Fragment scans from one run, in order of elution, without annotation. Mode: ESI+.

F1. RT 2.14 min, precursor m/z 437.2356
Top: [437.2299]
High: [129.1043]
Mid: [84.0781 99.0609 127.0462 177.1093 222.9492 273.1353 301.0458 312.1984 321.1463 328.8748 349.6561 353.9785 357.1150 365.1876 376.1669 389.4669 401.2193 415.6594 426.2637 427.7492]

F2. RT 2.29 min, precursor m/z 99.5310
Top: [87.0039 95.0074 96.0065]
High: [82.0661 95.9865]

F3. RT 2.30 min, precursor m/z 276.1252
Top: [276.1237]
Mid: [76.0182 112.0837 120.0778 130.9827 137.0632 141.0909 146.0738 161.0085 169.0153 185.0033 185.0546 191.0746 220.0429 229.9549 234.1094 234.9562 255.1012 259.1004 265.0698 273.9326 274.1696]

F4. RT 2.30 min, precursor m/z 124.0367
Top: [124.0380]
Mid: [79.0526 95.0587 106.0313]

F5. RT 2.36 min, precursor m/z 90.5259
Top: [79.0183 88.0234]
High: [87.0046]
Mid: [77.9980]

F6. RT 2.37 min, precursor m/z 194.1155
Top: [135.0451 194.1173]
Mid: [104.9622 126.0555 133.9252 135.0270 149.0125 152.1165 152.9706 168.0200]

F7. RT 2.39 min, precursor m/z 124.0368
Top: [79.0544]
High: [101.0254 105.0445]
Mid: [80.0633 84.9543 103.9532]

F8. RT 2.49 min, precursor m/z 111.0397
Top: [87.0049 96.0089]
High: [88.0226 97.0151 99.0133]
Mid: [77.9992 97.8766 99.9473 100.0341 106.0135 108.0147]

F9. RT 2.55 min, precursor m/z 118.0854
Top: [118.0872]
Mid: [107.1024]

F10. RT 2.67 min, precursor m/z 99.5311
Top: [87.0035]
High: [95.0069 96.0103]
Mid: [74.9408 90.9457 97.0090 97.0281 98.0163]

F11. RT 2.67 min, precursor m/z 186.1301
Top: [163.1151]
High: [181.1280 186.1264]
Mid: [75.0280 79.0213 89.0410 97.9888 101.0413 118.9368 127.0884 129.0929 139.0719 140.9986 145.1037 146.1114 147.0853 151.0778 156.9214 158.0113 163.0594 163.0917 181.9426]

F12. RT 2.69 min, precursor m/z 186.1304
Top: [163.1141 186.1300]
Mid: [75.0246 84.9593 121.0307 127.0874 142.9845 145.0992 157.9935 158.0066 159.0080 171.0673 175.0602 181.1328 182.1230]
Low: [77.0036 107.0525 129.0940 143.0911 148.9969 164.1121 177.0508]

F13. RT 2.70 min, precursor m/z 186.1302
Top: [163.1121]
High: [127.0952 181.1263 186.1306]
Mid: [75.0244 87.0263 89.0431 96.9921 103.0618 114.9518 121.0282 127.9762 135.0865 139.9948 146.1105 162.9663 163.0883 164.0308 164.1169 165.0191 168.9226 183.0382]

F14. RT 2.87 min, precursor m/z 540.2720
Top: [233.1905]
High: [308.0852 498.4924 540.2724]
Mid: [129.0992 179.0473 238.0836 265.0334 291.9490 309.0966 374.0523 444.1873 445.1360 452.9301 457.5385 473.0131 480.2254 484.4228 507.4928 510.0010 520.9866 528.5052]

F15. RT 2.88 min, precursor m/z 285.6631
Top: [224.1246 242.1382 251.1407 260.1424 272.1559 274.1565]
High: [184.0947 189.0892 191.0394 215.1137 228.1847 233.1291 244.9400 250.1858 254.1389 261.0399 263.1439 275.1712 283.1578]
Mid: [83.0858 134.9778 206.1202]

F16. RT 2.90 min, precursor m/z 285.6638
Top: [224.1242 272.1577]
High: [157.0933 183.0321 185.0808 189.0852 206.1174 207.0602 211.1130 225.1304 233.1402 238.1137 242.1364 245.1459 250.9319 251.1386 260.1392 262.8883 274.1608 283.1641]
Mid: [170.9637 197.1205]

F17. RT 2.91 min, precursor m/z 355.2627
Top: [355.2589]
High: [159.1133 213.1359]
Mid: [79.0215 136.1199 137.0903 147.1192 148.1153 173.1349 181.1206 201.1591 243.0735 245.1523 255.2050 266.1386 287.1880 291.0157 314.0592 319.2394 325.0419 337.2493 339.1953]

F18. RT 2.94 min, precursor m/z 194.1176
Top: [194.1150]
High: [135.0441]
Mid: [90.9045 98.9724 136.0435 159.9681 169.9759 170.9904 185.0433]
Low: [176.0037]

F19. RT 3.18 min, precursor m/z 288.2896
Top: [288.2860]
Mid: [88.0718 100.0869 113.0615 129.0083 131.0650 136.9758 152.9442 170.9069 172.9925 194.0183 202.9785 211.1489 217.0770 225.0164 229.0718 242.2477 246.0009 248.1235 260.0519 266.9724 286.2478]

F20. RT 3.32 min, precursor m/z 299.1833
Top: [299.1848]
Mid: [95.0822 107.0859 118.9176 133.1011 166.0912 168.0946 186.9286 193.1128 204.9404 209.1187 221.1510 227.1492 236.9866 237.1808 241.0044 247.9287 249.2456 265.8926 271.1502 274.9152]
Low: [237.0266]

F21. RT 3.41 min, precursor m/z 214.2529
Top: [214.2501]
High: [125.9875]
Mid: [84.9533 97.9932 100.9988 109.0666 111.1144 131.9301 134.9178 135.1149 152.9776 154.9456 194.9927 195.1462]

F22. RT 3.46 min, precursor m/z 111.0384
Top: [87.0033 96.0083]
High: [99.0147]
Mid: [83.0008 97.0268 99.9498 100.9470]

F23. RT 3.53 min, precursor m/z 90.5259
Top: [88.0234]
High: [79.0173 87.0055]
Mid: [78.8963]

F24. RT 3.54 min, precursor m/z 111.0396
Top: [87.0038 96.0081 99.0147]
Mid: [88.0207 95.0001 97.0116]

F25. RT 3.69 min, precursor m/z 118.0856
Top: [118.0879]
Mid: [96.0078 107.9987 116.0041]

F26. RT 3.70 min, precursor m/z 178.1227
Top: [178.1241]
High: [101.0013]
Mid: [80.9468 119.0478 128.0168 134.9580 152.9635 158.0614 160.0019 168.9569]

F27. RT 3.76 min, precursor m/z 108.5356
Top: [87.0039]
High: [86.0064 98.0099 99.9460]

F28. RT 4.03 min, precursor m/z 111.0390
Top: [87.0037 96.0089]
High: [100.0133]
Mid: [97.0088 99.0117 99.9430]

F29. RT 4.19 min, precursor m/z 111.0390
Top: [87.0043]
High: [88.0234 96.0094 99.0139 109.0296]
Mid: [78.0019 78.9992 97.0098 98.0156 105.0162]

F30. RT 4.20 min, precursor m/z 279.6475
Top: [83.0792 104.1090 136.9300 141.0029 154.9384 210.0968 240.0950]
High: [79.0209 112.9879 118.9232 141.0674 146.1105 166.0587 168.9126 175.9208 185.0686 226.9403 239.9828 240.9816 241.0101 250.9267 254.9590]

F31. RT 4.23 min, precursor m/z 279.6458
Top: [124.9985 136.9319 149.0222 184.0745 210.9641 252.1394]
High: [133.0669 150.0040 153.1059 158.0116 170.9531 173.2190 208.1115 212.9676 214.9573 217.0832 222.0073 222.8884 246.9350 257.9568 258.0540 275.0156]

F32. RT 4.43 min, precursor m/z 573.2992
Top: [184.0726 313.2747]
High: [314.2773 555.2899]
Mid: [88.0371 95.0844 133.0058 243.0060 258.1120 315.2751 322.2598 335.0896 401.2945 427.2800 450.2711 468.2089 512.3029 537.0114 537.2919 556.2968 570.3419 571.3566]

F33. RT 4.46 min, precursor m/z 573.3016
Top: [313.2729]
High: [184.0712 314.2779]
Mid: [104.1104 155.0123 261.0360 313.2234 322.2545 425.2875 518.3262 555.2914 556.2991 570.2803 570.3553 571.3644]
Low: [111.0988 162.0193 263.2581 314.2182 330.9434 387.2892 539.5074]

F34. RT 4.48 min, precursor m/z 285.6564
Top: [104.1052 277.1513]
High: [86.0971 95.0837 124.9973 135.9262 136.9302 139.0319 162.9280 162.9429 184.0683 198.9721 227.8665 244.0002 276.0385 276.8615 280.7678]
Mid: [210.9608 216.9504 226.0153 239.2432 255.1693]

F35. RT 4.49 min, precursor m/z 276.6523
Top: [104.0945 136.9293 139.0349 149.0300 155.9176 162.9897 163.1143 178.0561 184.0743 186.0733 196.9286 210.9678 235.1679 256.0033 257.2045 264.1652 268.1407]
High: [109.1003 113.9944 228.9794 237.9908 252.9507]

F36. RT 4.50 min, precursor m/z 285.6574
Top: [184.0731]
High: [140.9046 154.9433 198.9676 216.9732 277.1568]
Mid: [95.0847 97.1036 104.1045 109.0973 112.9883 124.9986 131.9703 139.0049 142.0955 177.9796 185.1527 224.0985 227.9357 228.9869 243.0971 253.2184]

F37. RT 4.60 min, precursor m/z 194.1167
Top: [194.1149]
Mid: [74.9331 133.9623 135.0415 136.0424 145.9201 152.9050 152.9455 156.9997 167.9536]

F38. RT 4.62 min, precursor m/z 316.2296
Top: [104.1036 140.0323 149.0605 168.9702 212.2350 240.0963 240.9827 259.2781 280.0975]
High: [81.0705 154.9400 188.9266 193.0850 197.1308 211.9860 213.2464 216.9899 239.2241 274.0385 275.9889 307.1582 313.2692]

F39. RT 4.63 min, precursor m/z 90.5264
Top: [88.0247]
Mid: [78.4993 88.2370]
Low: [88.4184]

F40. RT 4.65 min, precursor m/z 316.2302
Top: [316.2328]
High: [212.2382 270.2287 277.1559]
Mid: [81.0716 83.0750 86.0894 133.0606 141.9614 145.0346 167.0412 185.0930 185.9656 205.0551 214.9436 238.9281 246.0661 272.9921 285.3241 294.1489 299.2038 307.1535]

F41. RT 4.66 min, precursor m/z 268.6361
Top: [104.1095 158.0450 167.0397 184.0711 213.9552]
High: [98.9730 112.9930 113.9957 163.0286 166.9778 172.9395 184.0483 188.9260 198.9629 208.9226 210.9657 215.1758 223.0512 228.9780 246.9984 248.9211 254.9999]

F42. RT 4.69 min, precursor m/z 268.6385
Top: [104.1047 112.0864 136.9308 181.0132 184.0740 213.9558 228.9820 238.1442 240.0969 244.9247 249.1882]
High: [111.1187 125.0022 162.8983 180.9565 193.9532 225.1013 233.1518 245.9645 252.1744 261.1301 265.2591]

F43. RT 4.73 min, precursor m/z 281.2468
Top: [82.0755 104.1062 111.0816 112.9890 118.9186 136.9312 167.0456 177.0243 180.9884 214.0100 240.1010 242.2861]
High: [151.1492 164.1515 169.1575 184.0740 194.9870 205.0065 216.9744 228.0121 236.1514 260.1396]

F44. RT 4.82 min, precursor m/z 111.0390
Top: [87.0044 96.0078 99.0128]
Mid: [77.9997 88.0205 97.0114 100.0310 108.0201]

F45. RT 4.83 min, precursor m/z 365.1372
Top: [365.1395]
Mid: [153.9840 228.9025 362.9950]
Low: [95.0845 170.9597 205.0140 206.0547 215.0104 230.0822 241.0068 243.0303 247.1207 267.0923 269.2224 271.9820 361.9797 363.2080]

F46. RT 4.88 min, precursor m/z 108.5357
Top: [96.0104]
High: [87.0049 95.0097 104.0136 105.0137]
Mid: [106.9861]

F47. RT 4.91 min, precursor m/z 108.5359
Top: [81.0772 96.0086]
High: [95.0108 104.0343 105.9981]

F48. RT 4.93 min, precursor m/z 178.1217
Top: [178.1246]
Mid: [79.0520 97.0990 101.0011 119.0522 131.0020 131.0835 134.0106 134.9616 137.9634 153.9245]
Low: [97.9872]

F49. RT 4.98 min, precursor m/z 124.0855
Top: [124.0856]
Mid: [80.0506 90.9435 97.0143 117.9571]

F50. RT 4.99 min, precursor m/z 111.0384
Top: [87.0051 96.0089 99.0132]
High: [97.0280 105.0143]
Mid: [74.9399 77.9990 82.9963 88.0231 97.0028 97.1286 98.0294 109.0233]

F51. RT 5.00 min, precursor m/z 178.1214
Top: [178.1247]
Mid: [101.0034 119.0485 120.0492 138.0347]

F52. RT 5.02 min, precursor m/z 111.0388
Top: [87.0050 96.0087 99.0122]
High: [88.0237 97.0099 105.0137 106.0147 111.0404]
Mid: [82.9860 100.0115]

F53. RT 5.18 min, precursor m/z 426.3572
Top: [426.3612]
High: [85.0285]
Mid: [86.0332 117.0885 123.1161 198.9957 250.0119 265.2525 271.0937 280.0404 301.1439 338.0513 367.2944 383.2236 392.2811]
Low: [129.0792 177.1687 257.2154 351.1662 374.6652 424.1807 424.3898]

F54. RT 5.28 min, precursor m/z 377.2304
Top: [377.2299]
High: [301.1405]
Mid: [137.0481 159.9120 175.1127 184.0386 186.0076 207.0512 210.8957 213.0562 217.9362 217.9927 240.0947 257.1554 292.9088 311.2819 327.6779 335.2106 335.9516 338.2140 354.9315 375.2480]

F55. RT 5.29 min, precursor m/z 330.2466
Top: [330.2499]
High: [226.2519]
Mid: [101.0428 105.0685 206.9317 227.2525 228.0863 237.1037 240.1018 244.8731 250.2578 250.9940 270.2499 284.2367 285.1059 285.2527 286.2462 297.0539 299.6724 314.0854 328.2062 328.2508]

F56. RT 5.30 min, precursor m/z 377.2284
Top: [377.2292]
High: [301.1375]
Mid: [91.0557 163.0108 197.8255 207.0033 228.0911 274.0305 296.1990 297.0649 301.1092 311.0867 319.1435 324.9844 332.2174 334.8902 340.9642 342.0475 347.0936 371.1129 374.7838 375.2478]

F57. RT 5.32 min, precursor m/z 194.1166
Top: [194.1150]
High: [135.0418]
Mid: [83.0099 98.9854 115.9772 136.0513 151.0852 171.9742 183.9388 188.9502]
Low: [171.9518]

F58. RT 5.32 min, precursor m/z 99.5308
Top: [87.0045 96.0119]
High: [85.9923 90.9463 97.0071]
Mid: [88.0252]

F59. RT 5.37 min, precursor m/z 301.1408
Top: [301.1416]
High: [154.9426]
Mid: [79.0203 80.0196 123.1190 127.1459 136.9327 172.9524 190.9650 210.9680 228.9806 233.0676 239.9997 253.0713 270.1490 279.1539 282.2634 283.1180 287.1692]
Low: [138.9356 183.9835 228.9303]

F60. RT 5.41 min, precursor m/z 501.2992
Top: [461.2606]
High: [341.3075 462.2651]
Mid: [91.0525 120.9641 136.9314 180.9853 206.9260 220.9329 228.9736 230.0079 252.9188 285.2907 305.1267 346.9552 376.1128 432.1507 443.0952 444.2740 458.0310 479.7785 487.2923]

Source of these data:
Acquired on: maXis
Sample: run type: pooled QC
Title: CalTech murine model autism study
Accession: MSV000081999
